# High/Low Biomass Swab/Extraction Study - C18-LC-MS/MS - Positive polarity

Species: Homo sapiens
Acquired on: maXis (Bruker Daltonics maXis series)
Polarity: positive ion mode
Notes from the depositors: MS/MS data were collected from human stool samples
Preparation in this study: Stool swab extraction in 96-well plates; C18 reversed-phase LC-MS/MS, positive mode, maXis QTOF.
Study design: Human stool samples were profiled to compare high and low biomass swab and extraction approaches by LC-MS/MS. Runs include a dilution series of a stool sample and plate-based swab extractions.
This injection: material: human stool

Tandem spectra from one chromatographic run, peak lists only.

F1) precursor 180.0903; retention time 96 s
171.086, 100
180.091, 80
162.082, 35
159.086, 35
149.977, 29
147.094, 26
168.074, 25
137.043, 25
157.977, 25
97.993, 24
152.066, 24
130.020, 23
107.089, 22
136.076, 22

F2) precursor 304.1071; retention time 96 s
217.070, 100
245.070, 71
143.109, 57
244.060, 52
210.954, 45
240.076, 45
137.065, 40
213.047, 38
273.130, 37
264.078, 36
177.005, 35
272.053, 35
247.061, 34
188.014, 32

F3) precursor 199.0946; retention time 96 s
199.091, 100
171.086, 62
181.090, 56
168.067, 54
160.093, 46
111.047, 44
189.045, 42
130.969, 42
145.109, 42
167.109, 42
165.133, 41
183.101, 41
110.070, 40
109.047, 39

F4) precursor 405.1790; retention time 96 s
245.072, 100
199.063, 48
233.080, 29
217.076, 27
278.144, 23
181.057, 22
245.121, 22
203.062, 21
224.051, 19
165.006, 18
114.086, 18
188.080, 18
237.952, 18
341.171, 18

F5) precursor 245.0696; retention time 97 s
199.061, 100
217.078, 95
245.069, 95
180.089, 77
169.148, 73
119.084, 72
215.111, 72
186.071, 68
222.008, 64
192.243, 62
161.091, 59
185.078, 59
204.922, 57
165.087, 56

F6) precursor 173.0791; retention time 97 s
146.032, 100
127.075, 90
155.111, 87
173.080, 83
155.074, 74
161.048, 61
132.059, 60
157.090, 59
118.029, 57
154.904, 56
143.104, 55
150.010, 51
168.077, 50
135.039, 49

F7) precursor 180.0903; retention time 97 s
171.085, 100
168.100, 75
105.033, 71
124.046, 70
146.983, 68
127.054, 65
180.092, 63
170.086, 58
144.059, 56
125.098, 56
107.028, 55
149.007, 52
175.006, 50
163.068, 49

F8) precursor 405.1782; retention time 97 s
245.069, 100
227.060, 40
263.080, 35
246.070, 29
188.071, 28
405.172, 22
233.075, 18
327.102, 18
284.118, 17
206.105, 17
261.115, 17
93.066, 17
100.990, 16
183.058, 16

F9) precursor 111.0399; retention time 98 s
88.021, 100
97.024, 37
111.042, 33
99.008, 30
100.962, 25
82.011, 23
77.999, 22
91.025, 21
97.129, 8

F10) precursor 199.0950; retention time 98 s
199.096, 100
158.005, 71
183.098, 71
91.031, 48
181.087, 40
97.096, 38
196.033, 36
176.049, 35
109.038, 35
127.060, 35
168.087, 35
161.071, 34
153.088, 34
176.987, 34

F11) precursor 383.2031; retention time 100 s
223.093, 100
183.101, 73
225.109, 68
184.102, 42
271.103, 34
127.081, 31
184.117, 30
282.064, 29
363.142, 29
214.102, 28
224.096, 28
312.807, 27
327.109, 27
361.145, 27

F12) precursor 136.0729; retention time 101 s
133.055, 100
136.072, 88
110.058, 61
95.046, 58
74.974, 53
89.016, 51
112.991, 44
89.059, 43
122.033, 27
108.885, 5

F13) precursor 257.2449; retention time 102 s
239.139, 100
257.245, 68
127.051, 67
179.091, 61
170.075, 60
213.039, 60
243.068, 59
200.918, 56
221.079, 55
125.096, 53
127.007, 53
200.059, 53
157.126, 52
216.049, 52

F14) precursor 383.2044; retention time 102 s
223.093, 100
225.111, 72
183.100, 60
186.012, 18
157.084, 16
165.098, 16
162.077, 15
226.117, 15
273.130, 13
253.123, 13
222.079, 12
303.087, 12
192.086, 12
225.037, 12

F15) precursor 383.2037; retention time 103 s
223.094, 100
183.100, 71
225.108, 26
184.102, 24
223.123, 24
224.090, 21
254.114, 18
267.115, 16
157.048, 16
179.064, 16
206.977, 16
183.141, 15
333.070, 14
341.952, 14

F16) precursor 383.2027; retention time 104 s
223.097, 100
183.099, 63
225.108, 33
305.088, 13
223.135, 12
341.074, 12
357.132, 12
267.954, 11
359.243, 11
268.139, 11
331.218, 11
337.058, 10
125.094, 10
360.178, 10

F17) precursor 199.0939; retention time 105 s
199.091, 100
171.083, 97
159.968, 86
180.089, 86
138.083, 59
179.046, 59
126.047, 58
179.080, 58
187.084, 58
154.988, 57
170.074, 55
106.991, 54
139.035, 54
121.029, 53

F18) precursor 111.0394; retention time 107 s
87.005, 100
88.023, 80
111.043, 69
100.013, 61
79.016, 57
97.034, 57
96.008, 51
100.029, 49
108.879, 18
90.094, 6

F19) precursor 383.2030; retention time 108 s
223.096, 100
181.084, 43
183.099, 36
225.110, 29
184.112, 14
346.142, 14
150.048, 13
180.085, 13
95.087, 13
322.181, 12
302.103, 12
331.117, 12
110.982, 12
206.091, 12

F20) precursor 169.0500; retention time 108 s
169.052, 100
141.054, 48
123.082, 35
142.057, 16
139.982, 14
134.032, 14
146.052, 14
151.099, 13
158.040, 13
151.954, 13
155.033, 13
126.034, 13
113.027, 12
115.963, 12

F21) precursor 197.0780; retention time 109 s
197.075, 100
95.052, 44
137.062, 37
135.049, 35
139.003, 35
158.005, 35
172.989, 34
121.104, 34
178.049, 34
187.044, 34
187.079, 34
91.052, 31
141.045, 31
167.973, 31

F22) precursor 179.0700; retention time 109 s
159.060, 100
137.031, 97
170.083, 97
179.069, 96
167.081, 91
171.153, 85
176.081, 85
166.065, 80
168.090, 77
146.047, 76
129.025, 74
147.053, 72
138.041, 65
96.994, 64

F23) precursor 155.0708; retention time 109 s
141.064, 100
155.073, 93
145.038, 88
128.024, 83
147.108, 83
93.076, 80
120.038, 80
125.065, 78
127.074, 78
131.031, 76
97.028, 72
140.036, 72
129.054, 71
124.027, 70

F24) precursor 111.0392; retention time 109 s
99.013, 100
97.026, 82
108.028, 82
100.027, 77
101.010, 68
87.003, 29
91.025, 26
87.957, 16

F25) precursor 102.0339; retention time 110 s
88.024, 100
79.018, 69
97.029, 38
82.022, 18
84.955, 15
89.067, 14
89.958, 6
78.872, 5
79.040, 5
88.958, 3

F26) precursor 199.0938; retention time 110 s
199.095, 100
141.090, 78
181.087, 64
106.995, 57
179.085, 57
140.049, 55
180.031, 52
123.065, 50
159.036, 48
175.069, 47
127.054, 46
139.075, 46
138.982, 45
97.059, 43

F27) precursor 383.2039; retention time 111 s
223.095, 100
183.102, 80
225.109, 46
224.095, 40
225.076, 24
183.125, 23
159.101, 22
181.086, 21
187.061, 17
242.061, 17
152.822, 17
302.053, 17
160.995, 17
141.089, 16

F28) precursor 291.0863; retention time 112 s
269.050, 100
189.130, 88
222.064, 84
177.071, 80
199.061, 77
209.084, 77
287.049, 77
203.085, 76
263.081, 76
123.045, 74
239.125, 74
161.062, 72
137.059, 71
260.100, 71

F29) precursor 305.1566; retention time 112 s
305.158, 100
245.067, 48
222.085, 45
217.080, 34
269.146, 27
296.050, 27
114.108, 23
223.087, 22
205.113, 22
181.057, 21
137.057, 21
187.074, 21
206.891, 21
103.038, 21

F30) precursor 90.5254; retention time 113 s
88.022, 100
79.021, 62
81.520, 53
88.523, 48
90.525, 38

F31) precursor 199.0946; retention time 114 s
199.092, 100
123.045, 35
181.050, 32
181.089, 31
140.049, 28
182.085, 22
156.099, 22
117.036, 22
155.972, 21
197.050, 21
170.078, 21
171.052, 21
143.110, 21
178.078, 20

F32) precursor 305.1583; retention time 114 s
305.158, 100
137.060, 31
245.097, 28
284.054, 23
118.088, 23
129.036, 23
148.055, 22
204.101, 22
272.172, 21
149.066, 20
263.060, 20
164.133, 18
195.107, 18
238.054, 18

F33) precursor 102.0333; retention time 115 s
79.017, 100
88.023, 93
89.023, 34
84.060, 22
97.027, 21
91.027, 20
89.962, 18
84.961, 15
102.030, 9

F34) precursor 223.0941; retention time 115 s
223.093, 100
201.062, 12
125.100, 10
155.000, 9
158.087, 9
184.071, 9
215.095, 9
181.107, 8
197.050, 8
180.901, 8
213.057, 8
165.126, 7
205.116, 7
142.999, 7

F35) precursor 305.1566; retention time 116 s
305.156, 100
137.064, 19
289.093, 18
274.081, 17
89.020, 16
187.115, 16
189.106, 16
246.105, 16
245.073, 15
255.024, 15
181.059, 14
227.049, 14
165.105, 13
251.093, 13

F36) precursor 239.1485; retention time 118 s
239.146, 100
133.085, 94
89.061, 54
182.085, 53
203.184, 38
127.038, 37
200.093, 32
105.035, 30
208.987, 30
230.097, 29
177.108, 29
195.068, 29
165.108, 28
208.097, 28

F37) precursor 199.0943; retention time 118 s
199.095, 100
181.084, 60
183.101, 30
163.071, 24
170.083, 18
189.133, 18
191.079, 17
188.030, 16
137.099, 16
157.051, 16
153.065, 16
154.091, 16
155.076, 15
166.060, 15

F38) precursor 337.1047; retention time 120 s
337.109, 100
181.081, 44
190.119, 29
211.998, 28
262.102, 25
200.926, 23
253.081, 23
163.045, 22
177.090, 22
183.066, 21
226.100, 21
250.089, 21
291.114, 20
187.080, 20

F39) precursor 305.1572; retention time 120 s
305.159, 100
181.057, 26
287.081, 17
199.063, 17
251.194, 16
199.180, 16
266.079, 16
137.064, 15
191.088, 14
205.119, 13
217.077, 13
91.059, 13
182.056, 12
220.064, 12

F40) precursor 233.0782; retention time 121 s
233.079, 100
172.097, 17
126.065, 16
141.092, 15
162.102, 15
176.070, 15
205.076, 14
222.085, 14
163.035, 14
179.074, 14
158.080, 13
188.125, 13
107.046, 13
169.089, 12

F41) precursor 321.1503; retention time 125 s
321.151, 100
303.144, 51
304.145, 39
319.112, 27
223.108, 26
319.140, 26
171.109, 25
181.052, 25
244.076, 25
257.067, 25
121.066, 24
113.063, 24
186.002, 23
305.147, 23

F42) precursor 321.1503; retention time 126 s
321.152, 100
303.144, 65
142.123, 52
257.062, 31
277.102, 26
220.087, 24
267.196, 24
234.089, 24
261.938, 23
319.225, 22
121.042, 22
205.048, 22
248.077, 22
261.066, 21

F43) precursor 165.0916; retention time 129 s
165.090, 100
107.083, 75
139.075, 75
163.039, 67
131.035, 60
141.050, 56
144.069, 55
151.045, 54
145.020, 52
110.112, 48
137.057, 47
153.053, 44
139.014, 43
125.989, 42

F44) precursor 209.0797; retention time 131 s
209.079, 100
149.059, 41
105.034, 27
169.084, 22
185.000, 20
170.055, 20
93.072, 19
144.960, 18
107.069, 17
95.049, 17
140.005, 16
151.080, 16
108.032, 16
163.065, 16

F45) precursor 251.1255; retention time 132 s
251.125, 100
198.079, 20
193.041, 17
223.052, 16
210.032, 15
249.103, 15
214.070, 14
163.053, 13
215.135, 13
157.052, 13
231.110, 13
178.056, 12
233.001, 12
185.046, 12

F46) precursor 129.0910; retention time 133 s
129.093, 100
111.083, 65
83.089, 36
127.014, 32
97.026, 29
116.002, 28
117.036, 26
92.024, 26
118.045, 23
90.030, 21
118.025, 9
124.992, 6

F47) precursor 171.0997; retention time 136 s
171.100, 100
107.085, 15
159.074, 11
156.054, 9
95.050, 9
169.060, 9
167.091, 8
153.095, 8
144.002, 8
153.056, 8
160.043, 8
147.026, 7
140.995, 7
142.066, 7

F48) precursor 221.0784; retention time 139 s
221.078, 100
205.104, 20
176.052, 20
212.076, 18
200.071, 17
208.051, 17
212.021, 17
177.129, 16
204.135, 16
199.085, 16
189.062, 15
163.114, 15
168.072, 15
168.121, 15

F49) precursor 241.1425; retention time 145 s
241.142, 100
223.135, 39
99.045, 33
163.076, 28
199.059, 26
212.088, 23
217.083, 23
164.077, 22
141.087, 22
132.103, 21
201.041, 21
197.134, 20
198.069, 20
183.134, 20

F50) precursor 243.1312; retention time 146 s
243.134, 100
132.103, 43
197.128, 43
121.068, 40
207.138, 35
222.076, 35
179.106, 31
207.105, 27
189.128, 27
160.076, 24
183.070, 23
185.120, 23
208.074, 23
153.110, 22

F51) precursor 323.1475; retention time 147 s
323.150, 100
292.136, 47
155.089, 44
143.094, 41
268.074, 38
82.076, 37
165.991, 37
174.073, 36
223.073, 36
163.081, 36
321.116, 35
151.075, 34
228.089, 33
180.073, 32

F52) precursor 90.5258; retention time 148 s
88.023, 100
79.015, 89
90.525, 58
79.518, 45
79.623, 25
79.083, 19

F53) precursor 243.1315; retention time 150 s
243.134, 100
197.124, 90
207.137, 89
225.111, 81
109.103, 78
149.099, 75
143.106, 71
225.145, 64
86.099, 62
167.104, 62
179.105, 60
132.109, 59
227.091, 59
207.103, 58

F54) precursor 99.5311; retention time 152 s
87.003, 100
97.028, 100
79.023, 98

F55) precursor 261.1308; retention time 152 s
243.124, 100
187.097, 89
85.063, 88
244.135, 76
123.079, 75
105.031, 72
122.880, 63
224.147, 60
174.060, 58
200.135, 58
207.137, 57
245.071, 57
157.087, 54
99.030, 51

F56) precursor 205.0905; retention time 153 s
205.090, 100
187.096, 22
149.094, 14
123.084, 13
169.119, 12
169.086, 10
185.038, 8
144.100, 8
163.048, 8
130.085, 7
137.057, 7
161.033, 7
183.077, 7
192.059, 7

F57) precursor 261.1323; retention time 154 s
261.130, 100
243.124, 73
123.077, 44
244.131, 41
209.157, 37
169.084, 36
151.075, 34
219.017, 33
184.133, 30
223.073, 29
225.174, 29
219.990, 28
207.139, 26
138.125, 25

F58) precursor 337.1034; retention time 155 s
337.101, 100
219.076, 28
156.054, 24
234.113, 24
187.072, 23
123.037, 23
210.069, 23
235.115, 23
130.088, 23
315.125, 23
159.116, 22
335.072, 22
298.079, 21
307.076, 21

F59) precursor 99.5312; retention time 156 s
79.017, 100
97.024, 93
87.005, 48
88.935, 22
78.994, 16

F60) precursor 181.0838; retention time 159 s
181.086, 100
135.113, 66
148.053, 43
95.050, 41
123.042, 38
98.980, 37
124.051, 37
107.089, 35
130.981, 34
177.980, 34
135.083, 33
163.027, 33
163.096, 32
164.998, 32

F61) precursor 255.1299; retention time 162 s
172.097, 100
195.099, 79
219.101, 65
255.126, 63
197.078, 61
141.054, 60
237.148, 59
125.067, 57
221.113, 52
213.048, 50
238.152, 49
96.100, 48
95.081, 46
113.097, 45

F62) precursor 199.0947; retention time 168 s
199.095, 100
189.096, 37
154.127, 36
140.109, 26
116.978, 25
139.052, 24
105.066, 23
133.103, 23
180.089, 23
187.082, 23
137.038, 22
166.060, 22
123.048, 21
157.069, 21

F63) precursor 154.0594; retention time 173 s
154.059, 100
141.049, 31
127.034, 27
109.103, 23
126.036, 19
142.057, 17
152.064, 16
141.016, 15
95.089, 15
122.046, 15
93.028, 14
103.957, 14
147.031, 14
121.044, 14

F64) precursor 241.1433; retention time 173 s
165.095, 100
99.043, 91
207.102, 90
183.103, 77
223.137, 59
241.140, 58
224.137, 56
207.134, 55
125.094, 54
147.084, 53
205.121, 47
157.076, 45
222.100, 41
155.114, 39

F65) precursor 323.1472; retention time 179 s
323.146, 100
209.122, 29
321.172, 28
108.081, 27
277.098, 26
312.090, 26
123.045, 24
297.102, 24
279.097, 23
315.853, 23
321.125, 23
294.083, 22
279.153, 21
314.166, 21

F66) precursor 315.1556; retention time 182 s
149.060, 100
315.160, 90
99.046, 38
105.032, 36
270.209, 28
293.140, 24
295.126, 24
261.148, 22
263.175, 20
281.174, 18
240.106, 17
264.108, 17
110.974, 17
271.128, 17

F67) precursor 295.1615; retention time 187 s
295.164, 100
224.103, 31
139.052, 23
101.095, 22
277.133, 22
293.141, 21
102.104, 21
277.138, 20
107.086, 20
121.043, 20
231.060, 20
139.110, 19
158.057, 18
221.106, 18

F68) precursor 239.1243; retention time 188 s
163.079, 100
239.124, 70
85.062, 49
113.095, 42
139.012, 41
140.934, 41
209.974, 41
127.063, 40
135.055, 40
137.096, 40
184.085, 40
231.090, 40
159.084, 40
189.111, 39

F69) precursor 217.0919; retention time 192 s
155.129, 100
184.071, 93
171.052, 90
205.056, 90
206.071, 90
204.087, 89
174.079, 86
207.091, 86
167.037, 83
175.079, 83
176.073, 83
131.054, 82
139.134, 80
119.062, 79

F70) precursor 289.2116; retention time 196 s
170.154, 100
289.211, 47
171.155, 41
263.081, 25
271.185, 17
267.073, 12
280.097, 11
151.113, 10
258.084, 10
209.094, 10
244.057, 10
245.155, 10
115.151, 10
249.068, 9

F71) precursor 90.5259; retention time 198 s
88.022, 100
79.017, 82
89.023, 65
88.067, 9

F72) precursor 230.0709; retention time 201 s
230.071, 100
105.034, 33
149.060, 11
150.064, 10
160.991, 10
197.013, 10
207.054, 9
179.002, 8
215.023, 6
106.037, 5
163.030, 4
145.017, 4
212.102, 3
225.063, 2

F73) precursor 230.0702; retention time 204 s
230.071, 100
195.137, 58
105.033, 52
211.078, 47
150.064, 28
212.101, 24
160.994, 22
179.000, 21
149.061, 21
137.096, 15
159.114, 14
153.127, 14
172.098, 14
213.149, 12

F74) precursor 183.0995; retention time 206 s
156.142, 100
159.972, 69
105.038, 61
183.100, 55
162.056, 48
118.941, 47
124.086, 47
170.063, 45
113.093, 43
138.130, 43
142.040, 43
151.046, 43
99.081, 42
125.096, 42

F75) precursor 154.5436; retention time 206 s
105.034, 100
109.100, 56
152.041, 33
143.037, 25
106.035, 21
137.015, 16
137.095, 15
119.008, 14
145.017, 14
83.089, 14
137.071, 14
88.023, 13
111.086, 12
81.074, 12

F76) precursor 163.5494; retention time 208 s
105.033, 100
123.078, 39
151.068, 38
121.973, 37
106.045, 32
121.029, 32
145.019, 32
160.068, 32
139.984, 31
143.993, 29
146.022, 27
93.070, 27
98.976, 26
125.992, 26

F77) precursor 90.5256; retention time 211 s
88.023, 100
79.021, 36
80.037, 33
80.081, 26

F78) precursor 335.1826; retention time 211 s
335.182, 100
181.049, 61
333.144, 43
295.049, 35
150.070, 33
256.125, 31
145.054, 31
199.043, 27
154.993, 27
152.059, 26
198.088, 26
205.062, 26
323.099, 26
333.159, 26

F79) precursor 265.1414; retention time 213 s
265.141, 100
247.134, 27
109.105, 20
226.082, 20
186.067, 20
130.088, 18
123.080, 18
173.138, 18
161.048, 18
220.069, 17
131.006, 17
255.116, 17
225.118, 16
176.081, 16

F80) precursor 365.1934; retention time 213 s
365.195, 100
363.177, 41
251.121, 21
347.179, 18
191.085, 17
193.077, 17
149.058, 17
267.146, 16
363.211, 16
135.118, 15
151.153, 14
157.084, 14
209.110, 14
351.016, 14

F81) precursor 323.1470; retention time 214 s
323.145, 100
321.168, 36
261.152, 31
307.194, 23
175.111, 22
249.147, 21
259.131, 21
221.061, 20
301.076, 20
193.094, 20
203.105, 19
271.058, 19
142.133, 19
219.150, 19

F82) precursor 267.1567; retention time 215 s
267.160, 100
248.100, 20
207.103, 19
139.076, 18
146.100, 18
153.089, 18
151.109, 18
179.016, 18
191.099, 17
182.088, 17
197.013, 17
113.061, 17
137.055, 17
176.086, 16

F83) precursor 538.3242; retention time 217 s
133.087, 100
155.100, 73
177.113, 69
89.058, 56
225.111, 46
102.072, 44
243.153, 35
225.076, 27
535.247, 27
536.214, 26
133.110, 23
210.114, 22
183.069, 22
320.186, 22

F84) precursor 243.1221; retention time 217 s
101.059, 100
225.111, 92
107.087, 83
221.100, 83
225.148, 73
99.008, 61
127.081, 61
207.141, 61
133.069, 59
210.098, 59
96.059, 58
157.072, 58
99.081, 57
111.083, 57

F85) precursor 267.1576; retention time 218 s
267.158, 100
249.151, 19
169.048, 18
186.110, 16
149.060, 16
151.073, 14
191.107, 14
139.040, 14
101.058, 13
236.088, 13
197.165, 13
231.135, 13
185.016, 12
214.059, 11

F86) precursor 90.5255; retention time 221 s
88.024, 100
90.523, 51
79.018, 46
87.507, 46
88.520, 44
87.011, 40
80.405, 39
79.127, 15
88.404, 14
80.616, 12

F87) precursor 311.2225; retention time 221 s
243.092, 100
311.226, 90
125.096, 89
275.201, 88
165.131, 84
127.077, 75
174.134, 62
149.136, 61
113.059, 61
292.200, 58
175.108, 54
99.080, 54
141.071, 53
198.950, 51

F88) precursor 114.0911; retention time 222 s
114.091, 100
102.972, 8

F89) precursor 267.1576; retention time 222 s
267.155, 100
173.101, 28
251.156, 28
183.099, 21
219.212, 20
191.066, 20
186.112, 19
222.076, 19
249.115, 19
172.099, 19
149.056, 18
111.116, 18
244.132, 18
99.044, 18

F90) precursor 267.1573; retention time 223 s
267.157, 100
247.092, 26
111.080, 26
147.117, 25
127.074, 23
171.116, 23
185.135, 23
260.101, 22
177.138, 21
231.178, 21
143.114, 21
187.107, 20
205.131, 20
216.103, 20

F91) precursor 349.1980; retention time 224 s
349.198, 100
211.133, 32
311.197, 32
107.047, 30
296.239, 27
139.082, 26
347.195, 26
123.085, 25
127.079, 25
279.143, 25
334.134, 25
329.917, 22
133.051, 21
335.352, 21
